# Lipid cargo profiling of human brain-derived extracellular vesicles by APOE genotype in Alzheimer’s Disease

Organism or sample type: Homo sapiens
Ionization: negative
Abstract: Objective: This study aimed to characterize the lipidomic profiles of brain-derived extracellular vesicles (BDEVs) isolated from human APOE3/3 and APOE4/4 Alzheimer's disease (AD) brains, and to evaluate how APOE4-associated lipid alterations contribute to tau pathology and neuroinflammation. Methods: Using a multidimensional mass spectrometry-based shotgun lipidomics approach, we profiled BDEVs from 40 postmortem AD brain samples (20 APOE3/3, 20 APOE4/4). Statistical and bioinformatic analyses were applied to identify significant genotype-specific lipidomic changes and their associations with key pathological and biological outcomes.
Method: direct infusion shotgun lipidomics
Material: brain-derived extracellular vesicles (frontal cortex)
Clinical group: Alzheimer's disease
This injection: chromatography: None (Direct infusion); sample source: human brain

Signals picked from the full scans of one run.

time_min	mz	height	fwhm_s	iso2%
0.09	682.396	3.3e4	4	-
0.10	638.369	3.4e4	6	-
0.10	823.568	3.6e4	9	-
0.11	559.288	4.0e4	16	-
0.11	943.806	3.7e4	3	-
0.12	594.380	4.1e4	3	-
0.12	830.556	4.1e4	17	-
0.12	578.347	3.8e4	6	-
0.12	813.587	3.8e4	6	-
0.12	782.571	3.5e4	4	-
0.13	854.556	4.1e4	4	-
0.13	597.362	3.8e4	4	-
0.14	560.300	4.0e4	9	-
0.14	951.546	3.8e4	6	-
0.14	810.495	3.8e4	14	-
0.14	930.638	3.7e4	12	-
0.15	668.381	3.9e4	23	-
0.17	669.364	3.2e4	8	-
0.17	715.307	4.1e4	11	-
0.17	868.608	3.9e4	3	-
0.17	795.574	3.7e4	5	-
0.17	643.557	3.7e4	9	-
0.17	601.462	3.7e4	8	-
0.17	699.982	3.6e4	2	-
0.17	682.509	3.5e4	11	-
0.18	751.005	3.5e4	5	-
0.20	701.496	3.2e4	4	-
0.22	756.557	3.8e4	5	-
0.22	850.649	3.7e4	6	-
0.23	652.385	3.9e4	6	-
0.23	652.481	3.9e4	14	-
0.23	744.331	3.5e4	8	-
0.23	783.538	3.3e4	4	-
0.23	781.504	3.1e4	4	-
0.23	950.535	3.9e4	8	-
0.24	664.385	3.5e4	16	-
0.26	813.587	3.9e4	5	-
0.26	888.527	3.8e4	11	-
0.27	914.507	4.1e4	7	-
0.27	850.638	3.9e4	3	-
